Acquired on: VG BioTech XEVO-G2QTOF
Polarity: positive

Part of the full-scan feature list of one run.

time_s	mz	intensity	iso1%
380	190.956	1.7e2	-
380	219.171	1.7e2	-
381	303.569	3.6e2	-
381	611.253	1.6e2	-
381	597.245	1.5e2	-
381	188.959	1.3e2	-
381	1017.342	1.3e2	-
381	570.242	2.5e2	-
381	153.128	2.2e2	-
381	523.200	1.5e2	-
382	566.159	4.3e2	-
382	573.253	2.4e2	48
382	549.177	2.2e2	-
382	579.184	2.6e2	-
382	171.994	2.2e2	-
383	400.352	2.5e2	-
383	527.198	1.8e2	-
383	609.169	1.7e2	-
383	593.219	2.1e2	-
384	188.956	2.0e2	-
384	171.138	1.8e2	-
384	594.195	1.3e2	-
384	528.292	3.3e2	-
384	511.202	2.8e2	-
384	529.213	2.3e2	-
384	522.203	1.6e2	-
384	529.191	1.4e2	-
384	90.508	2.7e2	-
384	128.949	2.2e2	-
384	481.227	1.7e2	-
384	505.219	1.6e2	-
386	521.192	3.8e2	-
386	169.122	2.1e2	-
386	616.289	1.9e2	-
386	135.116	1.5e2	-
386	674.248	1.4e2	-
386	579.174	1.3e2	-
386	143.040	1.3e2	-
386	566.215	2.2e2	-
386	537.185	1.9e2	-
386	516.248	2.1e2	-
387	153.127	3.4e2	-
387	355.102	1.3e2	-
387	544.280	1.2e2	-
387	515.233	2.4e2	-
387	184.992	1.5e2	-
388	674.226	4.7e2	-
388	692.379	2.3e2	-
388	560.297	1.3e2	-
388	113.016	1.8e2	-
388	149.930	1.6e2	-
389	171.138	2.3e2	-
389	517.215	2.2e2	-
389	517.239	1.4e2	-
390	673.359	1.5e2	-
390	295.234	1.3e2	-
391	509.179	1.7e2	-
391	443.318	3.0e2	-
391	566.222	1.8e2	-
391	581.214	1.4e2	-
391	153.124	2.4e2	-
391	156.992	1.9e2	-
391	143.036	1.4e2	-
391	449.116	1.3e2	-
391	102.013	1.2e2	-
391	491.223	1.8e2	-
391	425.291	1.5e2	-
391	293.215	1.3e2	-
391	663.412	1.3e2	-
392	163.039	3.7e2	-
392	130.966	3.2e2	-
392	295.225	1.4e2	-
392	139.111	1.4e2	-
392	135.120	1.3e2	-
392	223.987	1.9e2	-
392	110.021	1.9e2	-
392	197.154	1.9e2	-
392	154.989	1.4e2	-
392	470.299	2.1e2	-
393	139.986	2.1e2	-
393	470.284	1.7e2	-
393	171.992	1.5e2	-
393	566.211	2.6e2	31
393	130.048	1.3e2	-
393	186.957	1.9e2	-
393	620.320	1.8e2	-
394	184.980	1.4e2	-
394	295.224	2.5e2	-
394	171.150	1.9e2	-
395	141.957	1.4e2	-
395	143.038	1.2e2	-
396	618.302	2.0e2	-
396	149.932	1.5e2	-
396	149.131	1.5e2	-
397	334.089	3.9e2	-
397	324.091	2.8e2	-
397	130.005	2.2e2	-
397	475.177	1.8e2	-
397	595.252	1.3e2	-
398	568.214	4.1e2	-
398	316.105	3.7e2	50
398	1021.386	3.2e2	-
398	293.210	2.0e2	-
398	130.051	1.6e2	-
398	326.085	1.4e2	-
398	556.254	4.8e2	38
398	334.082	3.8e2	49
398	530.193	3.7e2	-
398	324.100	3.6e2	-
398	1053.369	2.7e2	-
398	304.573	2.6e2	-
398	545.228	2.4e2	-
398	566.157	1.7e2	-
398	553.257	1.5e2	-
398	1054.408	1.3e2	-
398	143.041	1.3e2	-
399	1037.361	4.1e2	-
399	491.168	3.8e2	-
399	536.247	2.9e2	26
399	569.223	2.8e2	-
399	449.112	1.9e2	-
399	538.167	1.8e2	-
399	303.586	1.4e2	-
400	316.115	1.8e2	-
401	190.957	1.5e2	-
401	553.235	1.5e2	-
401	171.146	1.6e2	-
401	525.215	1.4e2	-
402	169.976	2.4e2	-
404	110.019	4.0e2	-
404	188.957	2.1e2	-
404	91.503	1.6e2	-
404	199.169	1.3e2	-
404	224.163	1.3e2	-
404	609.158	1.2e2	-
404	139.984	1.9e2	-
404	149.929	1.8e2	-
404	130.011	1.5e2	-
404	184.986	3.2e2	-
404	171.153	1.5e2	-
404	140.990	1.2e2	-
405	541.224	4.0e2	-
405	141.983	1.3e2	-
405	558.265	2.6e2	-
405	211.171	1.2e2	-
405	147.933	1.7e2	-
405	540.234	1.5e2	-
405	579.181	4.3e2	-
405	90.506	3.7e2	-
405	130.008	3.2e2	-
405	111.520	2.8e2	-
405	143.042	2.2e2	-
405	493.199	2.0e2	-
405	503.212	1.7e2	-
405	557.260	1.4e2	-
405	185.157	1.4e2	-
405	167.143	1.2e2	-
406	523.218	3.0e2	-
406	528.190	2.2e2	-
406	153.127	1.9e2	-
406	139.988	1.2e2	-
406	579.170	3.5e2	-
406	171.141	2.2e2	-
406	165.980	1.6e2	-
406	541.214	2.2e2	48
406	355.104	2.2e2	-
406	579.189	3.4e2	-
406	91.504	2.2e2	-
406	128.953	2.1e2	-
406	253.213	1.8e2	-
406	295.227	1.3e2	-
407	541.233	4.3e2	-
407	184.986	3.5e2	-
407	493.189	2.5e2	-
407	186.955	2.2e2	-
407	139.983	1.5e2	-
407	509.178	4.6e2	-
407	113.017	1.4e2	-
407	139.991	1.4e2	-
407	586.276	3.3e2	-
407	528.202	2.5e2	-
407	102.033	1.3e2	-
408	586.299	1.4e2	-
408	139.112	1.3e2	-
408	509.182	4.1e2	-
408	182.962	1.6e2	-
408	186.979	1.6e2	-
408	559.260	1.3e2	-
408	481.226	2.6e2	-
408	112.519	2.4e2	-
408	558.263	1.4e2	-
409	110.021	3.0e2	-
409	558.244	2.3e2	-
409	537.192	1.8e2	-
409	188.958	1.6e2	-
409	151.034	1.3e2	-
409	295.222	1.6e2	-
409	182.985	1.6e2	-
409	141.984	1.5e2	-
409	90.506	3.9e2	-
409	449.111	2.1e2	-
409	527.174	1.4e2	-
409	199.983	1.2e2	-
410	922.431	1.7e2	-
410	171.995	1.2e2	-
410	139.987	2.6e2	-
410	422.251	1.9e2	-
410	528.187	1.3e2	-
410	403.224	2.0e2	-
410	521.215	1.8e2	-
410	183.142	1.2e2	-
411	393.242	4.7e2	-
411	153.127	3.2e2	-
411	422.238	2.8e2	-
411	149.930	1.3e2	-
412	293.211	1.8e2	-
412	603.172	1.3e2	-
414	111.520	2.5e2	-
414	112.519	2.0e2	-
414	647.299	1.4e2	-
414	504.298	3.2e2	-
414	532.329	3.0e2	-
414	199.168	1.5e2	-
414	183.134	1.2e2	-
414	519.210	2.7e2	-
414	169.977	2.0e2	-
414	309.219	2.0e2	-
414	618.306	1.7e2	-
415	533.229	3.6e2	-
415	405.280	3.2e2	-
415	423.283	2.7e2	-
415	653.336	2.5e2	-
415	504.289	2.4e2	-
415	169.083	2.4e2	-
415	128.950	1.9e2	-
415	293.203	1.4e2	-
415	301.182	1.3e2	-
415	424.292	2.2e2	-
415	163.042	2.1e2	-
415	469.260	1.9e2	-
415	690.361	1.9e2	-
415	584.274	1.9e2	-
415	188.954	1.8e2	-
415	327.230	1.5e2	-
415	635.324	1.3e2	-
415	671.327	4.6e2	-
415	423.291	4.0e2	-
415	228.195	2.8e2	-
415	143.035	1.4e2	-
416	534.221	2.2e2	-
416	148.058	1.2e2	-
416	143.039	1.6e2	-
416	675.346	1.2e2	-
416	184.983	3.9e2	-
416	163.039	3.6e2	-
416	441.302	3.0e2	-
416	199.134	2.1e2	-
416	186.956	1.7e2	-
416	535.216	1.3e2	-
416	111.522	2.6e2	-
416	199.165	2.0e2	-
416	171.146	1.8e2	-
416	94.044	1.4e2	-
417	631.268	2.8e2	-
417	91.504	1.7e2	-
417	439.248	1.7e2	-
417	186.979	1.5e2	-
417	672.350	1.4e2	-
417	181.121	4.6e2	-
417	147.932	2.2e2	-
417	211.169	1.7e2	-
417	675.252	3.8e2	-
418	527.190	2.8e2	-
418	184.988	2.6e2	-
418	355.103	2.4e2	-
418	102.034	1.4e2	-
418	151.034	1.3e2	-
419	676.270	4.2e2	36
419	169.975	2.1e2	-
419	449.114	1.8e2	-
419	102.015	1.3e2	-
419	130.048	1.2e2	-
419	158.153	4.1e2	-
419	130.010	2.5e2	-
419	677.259	1.7e2	-
419	199.989	1.5e2	-
419	186.977	1.2e2	-
420	676.266	4.2e2	-
420	111.520	3.0e2	-
420	186.986	1.7e2	-
420	190.956	1.3e2	-
420	675.254	4.0e2	-
420	188.960	1.7e2	-
420	148.058	1.2e2	-
420	223.064	1.8e2	-
420	91.501	1.3e2	-
421	90.505	3.6e2	-
421	110.017	2.6e2	-
421	223.989	2.4e2	-
421	449.105	2.0e2	-
421	113.016	2.0e2	-
421	195.991	1.2e2	-
421	182.963	1.5e2	-
422	171.140	1.8e2	-
422	521.258	1.5e2	-
422	165.983	1.5e2	-
422	163.042	1.9e2	-
422	156.987	1.3e2	-
422	324.215	2.2e2	-
422	148.060	1.5e2	-
422	671.352	1.3e2	-
422	455.279	1.2e2	-
424	184.987	4.2e2	-
424	102.033	2.5e2	-
424	185.155	2.2e2	-
424	188.955	1.9e2	-
424	405.284	1.9e2	-
424	102.011	1.5e2	-
424	147.117	1.4e2	-
424	143.042	1.2e2	-
424	539.265	2.6e2	57
424	186.980	2.1e2	-
424	128.953	1.7e2	-
424	149.133	1.3e2	-
424	186.984	1.9e2	-
424	214.089	1.4e2	-
425	130.965	2.6e2	-
425	130.011	2.5e2	-
425	153.128	1.7e2	-
425	109.104	1.5e2	-
425	163.036	4.5e2	-
425	190.953	1.8e2	-
426	94.045	1.7e2	-
426	178.992	1.3e2	-
426	253.215	2.0e2	-
426	143.038	1.7e2	-
426	156.992	1.5e2	-
426	171.149	1.3e2	-
426	183.140	1.9e2	-
426	295.221	1.6e2	-
426	163.040	2.6e2	-
426	343.226	1.2e2	-
427	110.020	3.5e2	-
427	149.929	2.2e2	-
427	186.978	1.8e2	-
427	293.216	1.4e2	-
427	199.171	1.4e2	-
427	149.134	1.6e2	-
428	167.146	2.1e2	-
428	237.185	1.2e2	-
428	111.524	2.2e2	-
428	112.520	1.9e2	-
428	190.957	1.2e2	-
428	184.984	3.9e2	-
429	148.060	1.8e2	-
429	111.519	2.4e2	-
429	186.953	1.4e2	-
429	123.116	1.2e2	-
429	295.230	2.4e2	-
429	143.039	1.6e2	-
429	147.929	2.5e2	-
429	199.170	2.1e2	-
429	541.206	2.0e2	-
429	211.168	1.9e2	-
429	190.952	1.7e2	-
429	188.962	1.5e2	-
430	295.225	1.3e2	-
430	112.518	2.1e2	-
430	223.991	1.5e2	-
430	102.033	1.4e2	-
430	182.962	1.3e2	-
430	355.099	1.6e2	-
430	185.154	1.8e2	-
430	251.197	1.2e2	-
430	195.994	1.2e2	-
431	183.139	1.8e2	-
431	165.981	1.4e2	-
431	190.960	1.9e2	-
431	527.187	1.5e2	-
432	186.982	1.8e2	-
432	190.956	1.5e2	-
432	251.199	1.4e2	-
433	156.989	2.1e2	-
433	295.232	1.5e2	-
433	149.128	1.4e2	-
434	113.017	1.8e2	-
435	130.966	2.3e2	-
435	223.987	1.9e2	-
435	182.961	1.2e2	-
435	163.039	4.1e2	-
435	293.209	1.3e2	-
436	147.928	2.2e2	-
436	449.106	2.1e2	-
436	186.956	1.8e2	-
436	130.050	1.7e2	-
436	199.165	1.7e2	-
436	130.008	3.2e2	-
436	188.958	2.0e2	-
436	139.988	3.6e2	-
436	188.953	1.4e2	-
